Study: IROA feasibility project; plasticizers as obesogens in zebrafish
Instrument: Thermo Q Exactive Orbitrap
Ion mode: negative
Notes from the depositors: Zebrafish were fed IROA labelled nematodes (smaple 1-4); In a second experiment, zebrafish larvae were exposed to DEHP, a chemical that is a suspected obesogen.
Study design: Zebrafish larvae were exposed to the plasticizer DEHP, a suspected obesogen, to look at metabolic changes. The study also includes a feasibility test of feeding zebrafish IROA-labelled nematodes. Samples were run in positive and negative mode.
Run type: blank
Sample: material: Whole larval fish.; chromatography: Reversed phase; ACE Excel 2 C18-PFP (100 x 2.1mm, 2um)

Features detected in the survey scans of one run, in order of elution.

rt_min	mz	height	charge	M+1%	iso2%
13.59	464.849	2.2e4	-	-	-
13.59	466.848	2.1e4	-	-	-
13.59	474.881	2.0e4	-	-	-
13.59	476.875	1.7e4	-	-	-
13.60	428.873	1.8e4	-	-	-
13.60	318.904	1.6e4	-	-	-
13.60	432.865	1.3e4	-	-	-
13.62	229.009	1.8e4	-	-	-
13.62	90.999	1.7e4	-	-	-
13.63	92.025	3.3e4	-	-	-
13.63	271.228	1.4e4	-	-	-
13.64	269.213	1.7e4	-	-	-
13.65	259.036	4.3e4	-	-	-
13.67	92.025	3.4e4	-	-	-
13.67	390.238	2.3e4	1	31	-
13.69	256.098	1.3e4	-	-	-
13.70	313.239	1.4e4	-	-	-
13.71	269.213	1.4e4	-	-	-
13.75	325.184	6.3e4	1	23	-
13.75	92.025	3.6e4	-	-	-
13.77	271.228	1.7e4	1	27	-
13.78	222.077	1.4e4	-	-	-
13.78	112.989	2.5e4	-	-	-
13.79	92.025	3.3e4	-	-	-
13.80	83.036	1.4e4	-	-	-
13.81	82.971	1.4e4	-	-	-
13.82	337.205	3.0e4	1	23	-
13.84	269.213	1.4e4	1	13	-
13.87	93.008	2.6e4	-	-	-
13.90	387.098	1.8e4	1	39	-
13.90	423.074	4.2e4	1	30	52
13.90	166.040	4.1e4	1	8	-
13.90	167.037	3.6e4	-	-	-
13.90	211.046	2.7e4	1	7	-
13.90	433.104	1.8e4	1	33	23
13.91	92.025	3.8e4	-	-	-
13.92	297.243	3.1e4	1	20	-
13.92	313.239	1.7e4	-	-	-
13.93	381.232	2.4e4	-	-	-
13.93	233.155	1.7e4	-	-	-
13.95	339.199	2.6e4	1	22	-
13.96	271.228	1.8e4	1	22	-
13.97	112.989	2.7e4	-	-	-
13.98	257.131	4.8e4	1	20	33
13.99	425.257	1.5e4	1	28	-
13.99	94.925	1.3e4	-	-	-
14.01	307.194	1.5e4	1	15	-
14.02	291.159	2.2e4	1	25	-
14.04	269.213	1.6e4	-	-	-
14.04	89.024	1.5e4	-	-	-
14.08	92.025	4.1e4	-	-	-
14.09	90.999	1.6e4	-	-	-
14.14	247.171	2.5e4	1	10	-
14.14	92.007	5.4e4	-	-	-
14.14	112.998	3.1e4	-	-	-
14.16	361.205	5.0e4	1	20	-
14.16	120.996	3.7e4	-	-	-
14.16	239.059	3.3e4	-	-	-
14.16	269.213	1.7e4	-	-	-
14.18	92.025	4.3e4	-	-	-
14.19	271.228	3.9e4	1	21	-
14.19	291.159	1.7e4	1	14	-
14.24	94.925	1.6e4	-	-	-
14.24	265.127	1.7e4	-	-	-
14.27	299.260	8.5e4	1	19	-
14.28	339.199	1.9e4	-	-	-
14.30	235.170	8.2e4	1	16	-
14.32	269.212	1.8e4	1	15	-
14.33	90.999	1.6e4	-	-	-
14.34	92.025	4.2e4	-	-	-
14.35	299.260	6.1e4	1	17	-
14.37	291.159	1.5e4	1	13	-
14.38	82.971	1.5e4	-	-	-
14.44	92.025	4.6e4	-	-	-
14.46	367.247	2.4e4	1	23	-
14.48	321.209	1.5e4	-	-	-
14.51	286.943	2.6e4	-	-	-
14.51	288.941	2.6e4	-	-	-
14.52	269.213	1.9e4	-	-	-
14.53	92.025	4.2e4	-	-	-
14.55	92.025	4.0e4	-	-	-
14.56	249.186	1.9e4	-	-	-
14.57	91.029	1.7e4	-	-	-
14.58	90.999	1.4e4	-	-	-
14.59	367.247	1.8e4	1	25	-
14.61	295.228	2.1e4	1	21	-
14.62	277.145	3.5e4	1	18	-
14.62	92.025	5.3e4	-	-	-
14.64	94.925	1.5e4	-	-	-
14.65	459.162	1.7e4	1	26	-
14.68	92.025	4.6e4	-	-	-
14.69	297.244	2.2e4	1	29	-
14.73	299.260	4.0e4	1	23	-
14.75	93.008	2.3e4	-	-	-
14.75	82.971	1.5e4	-	-	-
14.75	535.161	1.3e4	-	-	-
14.76	122.036	1.9e4	-	-	-
14.76	107.044	1.7e4	-	-	-
14.76	163.063	1.3e4	-	-	-
14.77	297.186	1.5e4	-	-	-
14.78	92.007	4.8e4	-	-	-
14.79	92.025	5.4e4	-	-	-
14.81	91.030	1.6e4	-	-	-
14.81	269.212	2.1e4	-	-	-
14.82	240.059	1.2e5	-	-	-
14.82	223.028	8.6e4	-	-	-
14.82	241.055	6.2e4	1	12	-
14.82	166.040	1.9e4	-	-	-
14.82	211.046	1.3e4	-	-	-
14.82	167.037	1.3e4	-	-	-
14.82	497.092	3.3e4	1	42	69
14.82	507.122	2.8e4	1	46	36
14.82	90.999	1.4e4	-	-	-
14.82	285.065	1.4e4	-	-	-
14.82	224.028	1.3e4	-	-	-
14.83	92.928	2.1e4	-	-	-
14.84	345.185	3.4e4	1	29	-
14.84	311.201	3.9e4	1	25	-
14.87	112.989	2.4e4	-	-	-
14.89	299.260	1.8e4	1	12	-
14.91	92.025	6.8e4	-	-	-
14.94	249.149	2.0e4	1	11	-
14.96	93.007	2.1e4	-	-	-
14.97	297.244	3.1e4	1	23	-
14.97	107.044	1.7e4	-	-	-
14.97	136.051	1.6e4	-	-	-
15.01	112.999	2.9e4	-	-	-
15.03	758.049	3.0e4	1	49	21
15.03	741.058	2.3e4	1	43	-
15.06	92.025	6.4e4	-	-	-
15.08	172.868	1.5e4	-	-	-
15.09	92.025	6.8e4	-	-	-
15.09	297.244	3.3e4	1	24	-
15.09	299.260	1.4e4	1	15	-
15.10	271.228	4.1e4	1	21	-
15.12	82.971	1.3e4	-	-	-
15.12	170.871	2.2e4	-	-	-
15.13	269.212	3.0e4	1	19	-
15.16	92.025	7.8e4	-	-	-
15.17	92.007	4.4e4	-	-	-
15.18	92.025	6.5e4	-	-	-
15.18	344.280	1.5e4	1	15	-
15.19	855.597	6.9e4	-	-	-
15.20	94.925	1.6e4	-	-	-
15.21	92.025	6.7e4	-	-	-
15.21	180.900	1.9e4	-	-	-
15.24	611.160	3.9e4	1	37	-
15.25	107.044	2.8e4	-	-	-
15.25	163.063	1.9e4	-	-	-
15.28	92.025	7.1e4	-	-	-
15.29	220.853	1.5e4	-	-	-
15.32	92.025	6.5e4	-	-	-
15.33	89.024	1.5e4	-	-	-
15.38	92.025	6.7e4	-	-	-
15.39	856.595	2.4e4	-	-	-
15.40	126.881	1.4e4	-	-	-
15.40	82.971	1.5e4	-	-	-
15.41	91.030	1.9e4	-	-	-
15.43	92.025	7.1e4	-	-	-
15.44	220.147	3.0e4	1	19	-
15.45	854.589	1.3e5	-	-	-
15.45	92.025	7.3e4	-	-	-
15.48	92.025	6.6e4	-	-	-
15.51	92.025	6.6e4	-	-	-
15.55	92.025	7.1e4	-	-	-
15.55	91.030	1.8e4	-	-	-
15.57	489.183	2.1e4	-	-	-
15.57	89.024	1.4e4	-	-	-
15.58	92.025	7.5e4	-	-	-
15.62	92.025	6.7e4	-	-	-
15.64	92.025	6.7e4	-	-	-
15.64	92.007	3.6e4	-	-	-
15.64	91.030	1.9e4	-	-	-
15.66	951.238	1.3e4	-	-	-
15.68	240.059	9.6e4	-	-	-
15.68	223.028	8.0e4	-	-	-
15.68	241.055	6.1e4	1	16	-
15.68	581.138	5.6e4	1	51	34
15.68	91.022	3.9e4	-	-	-
15.68	297.047	2.1e4	-	-	-
15.68	285.065	1.4e4	-	-	-
15.68	571.111	3.0e4	1	45	64
15.68	224.027	1.6e4	-	-	-
15.70	92.007	4.1e4	-	-	-
15.71	92.025	7.9e4	-	-	-
15.72	830.593	2.0e4	-	-	-
15.74	92.025	8.6e4	-	-	-
15.74	159.067	1.3e4	-	-	-
15.79	227.202	4.8e4	1	18	-
15.79	91.030	2.2e4	-	-	-
15.80	455.206	2.0e4	-	-	-
15.80	295.189	1.9e4	1	11	-
15.84	92.025	6.8e4	-	-	-
15.88	159.067	1.4e4	-	-	-
15.90	893.408	1.7e4	-	-	-
15.92	92.025	8.4e4	-	-	-
15.96	92.025	7.9e4	-	-	-
15.98	457.184	4.4e4	1	30	-
15.99	89.024	1.3e4	-	-	-
16.02	92.025	8.2e4	-	-	-
